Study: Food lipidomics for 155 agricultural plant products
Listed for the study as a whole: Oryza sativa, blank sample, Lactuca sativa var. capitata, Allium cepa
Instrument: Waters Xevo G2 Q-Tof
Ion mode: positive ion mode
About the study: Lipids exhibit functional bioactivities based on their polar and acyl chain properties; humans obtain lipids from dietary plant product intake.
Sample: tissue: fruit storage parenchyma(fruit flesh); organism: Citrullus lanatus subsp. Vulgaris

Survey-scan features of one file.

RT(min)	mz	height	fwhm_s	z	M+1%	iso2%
3.66	567.411	1.0e3	3	-	-	-
3.67	571.447	4.2e2	7	-	-	-
3.67	758.507	3.4e2	5	-	-	-
3.68	392.290	6.0e2	12	-	-	-
3.68	183.148	5.6e2	11	-	-	-
3.68	171.141	5.3e2	8	-	-	-
3.68	785.559	3.9e2	11	-	-	-
3.68	450.364	3.7e2	9	-	-	-
3.69	864.556	5.7e2	5	-	-	-
3.69	788.535	3.1e2	7	-	-	-
3.71	169.133	8.8e2	19	-	-	-
3.71	729.520	6.0e2	5	-	-	-
3.71	710.467	3.8e2	7	-	-	-
3.74	682.510	9.0e2	8	-	-	-
3.74	629.494	6.6e2	15	-	-	-
3.74	808.550	4.8e2	10	-	-	-
3.74	167.104	3.7e2	9	-	-	-
3.76	128.107	6.4e2	17	-	-	-
3.76	566.388	6.0e2	11	-	-	-
3.78	584.413	8.4e2	11	-	-	-
3.78	775.543	6.6e2	8	-	-	-
3.80	444.399	9.4e2	13	-	-	-
3.80	549.411	8.5e2	11	-	-	-
3.83	784.550	9.4e2	15	-	-	-
3.83	1465.006	9.0e2	11	-	-	-
3.83	486.450	7.3e2	5	-	-	-
3.83	171.146	5.9e2	29	-	-	-
3.83	803.532	5.8e2	5	-	-	-
3.83	813.560	3.1e2	5	-	-	-
3.85	1466.038	8.0e2	5	-	-	-
3.85	448.350	7.2e2	7	-	-	-
3.85	802.539	7.1e2	7	-	-	-
3.85	428.389	7.0e2	14	-	-	-
3.85	167.034	3.8e2	25	-	-	-
3.85	301.218	3.5e2	12	-	-	-
3.86	700.478	9.4e2	11	-	-	-
3.86	690.512	7.0e2	10	-	-	-
3.86	685.497	5.2e2	11	-	-	-
3.86	688.489	3.8e2	13	-	-	-
3.86	183.152	3.3e2	7	-	-	-
3.89	839.593	7.8e2	8	-	-	-
3.89	731.554	7.8e2	13	-	-	-
3.89	731.519	7.4e2	9	-	-	-
3.89	142.122	3.5e2	9	-	-	-
3.92	611.470	9.5e2	7	-	-	-
3.92	629.482	9.5e2	9	-	-	-
3.92	712.501	9.1e2	17	-	-	-
3.92	600.505	8.4e2	6	-	-	-
3.92	840.572	6.3e2	7	-	-	-
3.92	812.587	6.2e2	9	-	-	-
3.92	732.531	4.7e2	7	-	-	-
3.92	392.285	4.3e2	14	-	-	-
3.92	129.103	3.2e2	15	-	-	-
3.95	614.474	6.5e2	8	-	-	-
3.95	627.482	4.1e2	10	-	-	-
3.95	800.570	3.8e2	18	-	-	-
3.97	746.519	5.6e2	6	-	-	-
3.97	151.122	4.7e2	31	-	-	-
3.97	552.408	4.4e2	11	-	-	-
3.99	768.531	6.8e2	12	-	-	-
3.99	567.420	6.6e2	18	-	-	-
3.99	190.950	3.9e2	16	-	-	-
4.05	804.556	1.1e3	13	-	-	-
4.05	688.528	7.0e2	30	-	-	-
4.05	762.503	5.5e2	8	-	-	-
4.09	188.958	8.7e2	67	-	-	-
4.09	610.462	8.7e2	16	-	-	-
4.09	713.499	6.7e2	11	-	-	-
4.13	851.598	7.2e2	12	-	-	-
4.13	610.452	4.4e2	19	-	-	-
4.16	190.956	1.1e3	41	-	-	-
4.16	568.423	8.0e2	13	-	-	-
4.16	188.956	7.7e2	14	-	-	-
4.16	170.129	7.4e2	10	-	-	-
4.16	588.451	6.1e2	18	-	-	-
4.16	630.484	5.0e2	22	-	-	-
4.16	171.140	4.9e2	18	-	-	-
4.16	149.028	4.8e2	9	-	-	-
4.16	183.151	3.4e2	21	-	-	-
4.18	199.176	4.6e2	23	-	-	-
4.21	686.546	1.1e3	14	1	65	-
4.21	1498.085	9.4e2	10	-	-	-
4.21	838.578	8.6e2	12	-	-	-
4.21	1541.144	7.0e2	14	-	-	-
4.25	866.607	1.1e3	14	-	-	-
4.25	1516.125	8.3e2	17	-	-	-
4.25	554.446	5.9e2	16	-	-	-
4.28	1431.049	1.1e3	11	-	-	-
4.28	1449.107	7.2e2	11	-	-	-
4.28	769.546	5.3e2	19	-	-	-
4.28	1460.072	3.6e2	12	-	-	-
4.28	740.537	3.4e2	10	-	-	-
4.28	802.584	3.4e2	12	-	-	-
4.32	1457.053	4.3e2	9	-	-	-
4.32	207.160	3.0e2	12	-	-	-
4.36	603.542	9.7e2	21	-	-	-
4.36	149.929	8.7e2	13	-	-	-
4.36	567.418	6.1e2	15	-	-	-
4.36	779.535	3.2e2	13	-	-	-
4.38	429.374	1.0e3	14	-	-	-
